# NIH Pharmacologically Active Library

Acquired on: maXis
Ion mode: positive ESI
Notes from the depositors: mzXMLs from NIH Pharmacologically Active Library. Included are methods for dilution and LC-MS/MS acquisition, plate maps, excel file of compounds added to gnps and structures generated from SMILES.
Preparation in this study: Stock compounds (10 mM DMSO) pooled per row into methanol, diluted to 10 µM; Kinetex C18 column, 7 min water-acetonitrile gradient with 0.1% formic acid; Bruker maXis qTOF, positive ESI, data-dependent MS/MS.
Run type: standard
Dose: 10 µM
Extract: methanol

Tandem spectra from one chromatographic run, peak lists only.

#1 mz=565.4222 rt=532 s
- Very strong (> 50 %): 563.3704
- Strong (15–50 %): 562.4234, 565.4259
- Medium (4–15 %): 112.9621, 114.0903, 125.1395, 135.1190, 143.0309, 158.9660, 184.9073, 201.1305, 203.1454, 226.9501, 282.3146, 283.2618, 424.3277, 428.2482, 506.3419, 524.4567, 535.3154, 555.8778, 562.8637

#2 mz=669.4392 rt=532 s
- Very strong (> 50 %): 669.4411
- Strong (15–50 %): 187.0871
- Medium (4–15 %): 106.0642, 117.0862, 122.0768, 123.0795, 178.9795, 186.1137, 226.9528, 255.9327, 260.0729, 439.8590, 475.3280, 531.3806, 556.4786, 577.7842, 605.3329, 608.4181, 614.5793, 615.3889, 662.9337, 667.1016

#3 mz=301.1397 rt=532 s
- Very strong (> 50 %): 91.0546, 212.2359, 299.2070
- Strong (15–50 %): 58.0843, 121.9534, 156.0772, 158.0954, 168.0838, 182.0924, 185.1150, 186.0865, 194.0827, 198.1242, 199.1295, 214.1356, 215.0687, 222.0868, 244.2027, 273.1498, 274.2365, 299.1530, 299.2459

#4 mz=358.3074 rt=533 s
- Very strong (> 50 %): 342.2766, 343.2957, 358.3084
- Strong (15–50 %): 106.0911, 117.0714, 132.0917, 171.1170, 175.1159, 185.1189, 192.1470, 202.1315, 231.1538, 244.1815, 254.0327, 258.1863, 315.2736, 326.2599, 327.2421, 328.2619, 342.9485, 343.1107, 343.2866

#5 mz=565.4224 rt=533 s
- Very strong (> 50 %): 563.3712, 565.4202
- Strong (15–50 %): 121.1026, 158.9177, 158.9635, 187.1447, 210.1759, 226.9576, 242.1175, 251.1446, 259.1438, 313.2975, 363.1412, 497.3230, 517.4482, 520.3318, 521.4175, 524.3922, 525.4977, 562.4449, 563.0256, 563.5027

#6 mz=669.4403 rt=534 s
- Very strong (> 50 %): 669.4407
- Strong (15–50 %): 158.9679, 226.9546, 516.3486, 558.3644, 667.7346
- Medium (4–15 %): 188.0744, 231.1750, 311.2910, 328.9258, 363.2403, 400.1007, 414.2903, 430.2410, 496.2849, 630.8271, 635.3946, 649.7437, 666.1679, 666.5173, 667.4117, 667.4618

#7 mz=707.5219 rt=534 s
- Very strong (> 50 %): 122.0957
- Strong (15–50 %): 123.0980, 418.2517, 474.3115, 530.3709, 669.4401
- Medium (4–15 %): 115.1540, 124.0852, 249.2021, 293.2890, 313.2341, 342.2153, 362.1916, 389.2387, 473.3134, 475.3078, 586.4358, 588.6731, 608.4128, 670.4526, 693.0763, 695.3510

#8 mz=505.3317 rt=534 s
- Very strong (> 50 %): 505.3364
- Strong (15–50 %): 101.0576, 135.1216, 154.1662, 157.0638, 176.1499, 215.1743, 286.2316, 289.7682, 293.1765, 315.1923, 322.2135, 371.1621, 377.1567, 391.2244, 432.4236, 435.2593, 463.3933, 469.3595, 499.0734, 503.3280, 503.4463

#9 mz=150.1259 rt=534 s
- Very strong (> 50 %): 86.9193, 120.0826, 150.1227
- Strong (15–50 %): 85.9035, 92.0439, 106.0645, 118.0642, 121.0846, 122.0793, 132.0751, 133.0680, 133.9557, 135.1008, 137.1048
- Medium (4–15 %): 102.8534

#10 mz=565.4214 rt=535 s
- Very strong (> 50 %): 563.3714, 565.4268
- Strong (15–50 %): 120.0863, 122.1013, 136.1117, 158.9648, 167.1128, 226.9532, 226.9786, 230.1472, 295.9024, 358.1598, 366.4072, 511.8671, 521.3584, 522.3497, 523.3884
- Medium (4–15 %): 301.1503, 411.1161, 459.2934, 459.3489, 562.4590

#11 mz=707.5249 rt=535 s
- Very strong (> 50 %): 122.0957
- Strong (15–50 %): 474.3133, 530.3763
- Medium (4–15 %): 106.0652, 107.0726, 123.0949, 158.9804, 362.1885, 418.2480, 418.3311, 419.2583, 458.9096, 475.3191, 531.3792, 586.4418, 587.4377, 669.4371, 670.4437, 705.4738
- Weak (≤ 4 %): 115.0814, 378.7161, 705.5057

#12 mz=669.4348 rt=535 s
- Very strong (> 50 %): 669.4430
- Strong (15–50 %): 418.2497
- Medium (4–15 %): 129.9841, 218.9130, 220.1753, 226.9510, 261.9193, 283.2619, 284.2583, 295.9504, 303.9685, 311.2946, 418.3678, 460.7791, 498.3933, 531.3570, 553.4603, 582.5223, 609.4127, 645.0693, 665.9162, 667.1187
